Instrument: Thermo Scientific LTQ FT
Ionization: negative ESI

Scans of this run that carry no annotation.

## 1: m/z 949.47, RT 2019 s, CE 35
{932.43;66|931.41;197|913.27;64|788.36;390|787.32;1000|769.28;95|752.39;107|751.28;237|607.25;71}

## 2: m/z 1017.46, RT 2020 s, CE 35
{971.23;1000}

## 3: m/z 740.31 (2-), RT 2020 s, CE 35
{1094.04;112|1092.92;1000|1047.10;270|706.98;48|693.23;92|340.95;85|262.97;52}

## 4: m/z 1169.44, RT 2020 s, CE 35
{1123.31;142|1122.29;408|1121.22;1000|1006.99;59}

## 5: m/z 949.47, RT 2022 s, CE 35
{932.39;82|931.30;150|913.25;64|788.27;410|787.26;1000|769.32;121|752.35;86|751.28;288|607.26;96}

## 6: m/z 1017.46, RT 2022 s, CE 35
{971.29;1000}

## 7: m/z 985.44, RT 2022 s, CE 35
{949.39;1000}

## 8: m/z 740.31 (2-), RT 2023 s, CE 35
{1093.97;179|1092.91;1000|1048.04;48|1047.31;169|723.21;46|721.02;130|707.13;61|705.95;55|693.83;66|692.88;42|670.72;66|322.69;72}

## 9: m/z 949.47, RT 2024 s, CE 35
{932.33;76|931.42;176|914.33;43|913.31;84|788.35;374|787.35;1000|770.40;44|769.29;131|752.38;79|751.32;262|625.21;42|607.30;67}

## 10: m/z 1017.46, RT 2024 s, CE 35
{971.30;1000}

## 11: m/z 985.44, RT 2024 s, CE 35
{949.31;1000}

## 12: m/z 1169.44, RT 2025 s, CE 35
{1150.22;54|1144.29;50|1132.23;84|1131.03;45|1123.27;333|1122.32;459|1121.23;1000|1120.03;80|1102.57;78|1063.07;61|1031.74;43|1006.86;321|1006.07;115|949.26;153|862.15;42|616.52;58}

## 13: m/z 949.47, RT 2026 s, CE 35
{932.47;84|931.33;162|913.23;62|788.30;415|787.34;1000|769.30;113|752.27;84|751.28;276|625.34;44|608.35;40|607.43;92}

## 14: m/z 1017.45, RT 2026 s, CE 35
{971.28;1000}

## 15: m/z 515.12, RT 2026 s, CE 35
{354.01;167|353.02;1000|299.09;46}

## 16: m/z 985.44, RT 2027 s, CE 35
{949.32;1000}

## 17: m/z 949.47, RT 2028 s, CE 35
{932.34;74|931.28;162|913.38;58|788.37;405|787.28;1000|769.36;127|752.25;94|751.28;269|625.36;52|607.27;105}

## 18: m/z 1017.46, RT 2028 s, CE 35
{971.29;1000}

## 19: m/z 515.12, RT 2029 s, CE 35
{353.96;154|353.04;1000|298.89;43|203.00;46}

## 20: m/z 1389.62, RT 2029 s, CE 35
{1341.98;52|1066.47;69|1065.38;1000|1048.23;102|1047.26;545|915.29;44|885.26;61}

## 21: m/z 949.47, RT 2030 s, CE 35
{932.39;56|931.44;144|913.32;51|788.39;359|787.33;1000|769.37;89|752.32;107|751.35;229|625.26;44|607.36;56}

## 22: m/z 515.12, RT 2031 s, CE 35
{354.10;125|352.99;1000|299.08;53|203.02;45}

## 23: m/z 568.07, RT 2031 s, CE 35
{523.08;53|522.32;48|521.59;55|508.93;62|500.69;96|489.33;46|347.79;1000|304.10;184|218.76;61|207.07;149}

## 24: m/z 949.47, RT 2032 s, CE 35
{932.35;85|931.30;201|913.19;73|788.30;344|787.26;1000|769.29;126|752.28;91|751.30;221|625.31;47|607.26;77}

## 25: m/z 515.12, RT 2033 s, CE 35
{353.94;142|353.00;1000|299.07;51|203.05;67}

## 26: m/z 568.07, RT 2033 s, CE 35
{524.22;51|521.99;50|500.66;59|432.75;41|347.81;1000|322.87;49|303.95;199|207.09;218}

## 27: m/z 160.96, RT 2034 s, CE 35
{160.89;1000|142.97;221|130.95;294|124.97;660|116.90;60|114.93;62|112.92;312|100.85;36|92.91;35|88.83;50|86.84;41|85.06;37|71.03;36}

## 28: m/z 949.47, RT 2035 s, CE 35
{932.43;106|931.35;203|913.24;85|788.31;507|787.36;1000|770.38;71|769.25;136|752.32;88|751.29;293|607.26;68}

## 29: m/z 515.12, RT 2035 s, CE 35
{468.99;47|446.99;55|354.05;150|353.03;1000|317.06;52|298.93;94|202.91;82}

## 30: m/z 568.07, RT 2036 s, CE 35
{521.53;87|500.73;87|347.87;1000|304.12;177|218.90;44|207.12;186}

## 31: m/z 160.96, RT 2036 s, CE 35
{160.99;1000|142.88;214|142.09;37|132.89;45|130.92;137|129.90;66|125.79;47|124.96;817|115.88;84|114.91;77|112.82;372|101.00;68|88.96;58|72.91;65}

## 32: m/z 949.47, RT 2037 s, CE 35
{932.32;75|931.46;139|914.27;50|913.27;83|901.31;60|788.40;350|787.29;1000|769.37;111|752.38;63|751.24;211|625.32;46|607.21;64}

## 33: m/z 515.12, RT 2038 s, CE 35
{468.83;50|354.17;151|353.03;1000|316.93;52|299.02;115|255.16;45|202.92;125}

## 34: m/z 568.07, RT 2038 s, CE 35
{521.88;82|500.77;77|498.89;51|347.87;1000|304.04;186|207.09;179}

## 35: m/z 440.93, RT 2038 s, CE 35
{396.56;43|394.91;97|372.75;193|288.91;84|286.93;91|222.05;64|220.98;727|220.07;142|218.87;1000|162.92;91|161.02;118}

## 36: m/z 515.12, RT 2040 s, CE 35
{456.84;46|354.11;184|353.04;1000|335.03;57|317.05;70|298.95;108|255.10;49|202.94;107}

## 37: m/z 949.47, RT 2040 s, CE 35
{932.43;42|931.36;149|913.43;80|904.24;42|903.24;53|902.42;87|901.30;132|788.41;377|787.32;1000|769.28;97|752.43;121|751.40;296|625.25;42|608.27;47|607.39;116}

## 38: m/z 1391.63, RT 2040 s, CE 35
{1371.34;210|1370.63;151|1369.38;341|1368.59;177|1347.23;51|1259.80;126|1257.48;48|1229.42;107|1227.34;108|1169.15;86|1100.99;60|1067.11;182|1066.22;344|1065.21;867|1049.10;110|1048.24;367|1047.33;1000|917.51;67}

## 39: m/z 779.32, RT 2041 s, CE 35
{762.21;393|761.24;1000|745.00;50|736.29;54|735.18;325|732.80;104|657.32;192|656.15;450|631.29;284|630.20;928|613.32;41|612.29;102|477.05;125|465.15;125|433.24;131}

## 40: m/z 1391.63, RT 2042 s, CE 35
{1372.10;86|1371.46;198|1370.51;205|1369.39;468|1368.29;77|1350.50;85|1344.44;125|1343.58;88|1328.34;65|1327.15;69|1259.35;56|1258.50;130|1257.55;242|1229.55;88|1228.39;152|1227.18;332|1135.61;54|1067.54;82|1066.38;566|1065.44;952|1064.16;43|1048.41;301|1047.31;1000|935.26;83|933.45;80|885.26;190|852.30;55|455.29;48}

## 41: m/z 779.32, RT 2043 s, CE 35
{762.18;466|761.14;947|736.25;177|735.22;306|733.57;47|732.91;68|689.04;62|657.22;141|656.10;575|631.22;362|630.14;1000|617.03;94|613.27;59|612.18;152|584.22;67|477.13;133|466.12;51|465.08;151|434.25;68|433.23;206|301.10;43}

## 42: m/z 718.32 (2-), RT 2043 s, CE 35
{1345.35;114|1344.51;63|1343.39;67|1342.46;68|1341.37;61|695.21;1000|694.06;107|693.23;110|672.49;569|671.33;83|670.45;81|649.27;49}

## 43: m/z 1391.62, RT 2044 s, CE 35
{1372.13;221|1370.42;426|1369.42;735|1368.52;124|1354.11;114|1344.44;62|1342.47;87|1286.04;77|1259.44;91|1258.21;74|1257.28;476|1230.30;62|1228.95;93|1228.21;89|1227.31;204|1226.44;68|1166.17;64|1157.47;149|1067.46;116|1066.40;381|1065.44;1000|1049.32;163|1048.27;492|1047.30;904|1042.40;73|933.61;146|910.39;72|885.13;77}

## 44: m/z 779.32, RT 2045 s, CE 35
{762.30;431|761.25;1000|745.15;45|743.13;51|736.23;94|735.19;329|733.74;59|732.81;82|731.65;43|657.22;149|656.14;451|631.24;258|630.19;838|617.18;51|613.28;69|612.19;81|477.14;67|465.09;141|433.24;165}

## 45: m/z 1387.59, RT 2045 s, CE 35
{1368.22;63|1367.32;142|1366.32;83|1365.39;73|1350.31;58|1349.50;233|1348.44;592|1347.43;339|1346.34;1000|1225.40;54|1223.42;48|1222.36;64}

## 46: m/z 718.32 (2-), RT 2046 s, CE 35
{1346.38;48|1345.40;132|1344.30;90|1343.29;177|1342.36;178|1341.34;124|695.27;1000|694.24;315|693.28;343|672.36;479|671.52;207|670.51;195}

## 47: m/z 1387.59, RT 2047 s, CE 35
{1368.58;79|1367.49;225|1366.40;118|1365.39;189|1349.57;116|1348.42;387|1347.36;533|1346.37;1000|1255.46;43|1252.53;41|1226.34;43|1223.45;40}

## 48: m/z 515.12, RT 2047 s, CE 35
{354.11;190|353.02;1000|334.98;45|317.08;73|299.03;141|255.00;50|203.03;102}

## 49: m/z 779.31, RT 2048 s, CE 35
{762.32;420|761.19;1000|745.07;73|736.32;139|735.30;306|732.81;78|657.20;123|656.15;551|631.36;212|630.15;969|612.13;150|477.12;159|466.03;61|465.20;146|434.28;44|433.13;211}

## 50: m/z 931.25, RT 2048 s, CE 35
{740.26;66|739.11;249|726.13;173|725.10;558|721.09;99|708.15;276|707.07;1000}

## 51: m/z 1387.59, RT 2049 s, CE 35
{1370.48;53|1368.48;409|1367.36;567|1366.37;394|1365.40;457|1349.40;143|1348.47;917|1347.35;642|1346.40;1000|1313.54;73|1289.73;47|1255.17;178|1253.55;130|1252.30;51|1226.49;72|1225.65;52|1224.80;151|1223.29;112|1222.15;110|1165.62;41|929.35;81}
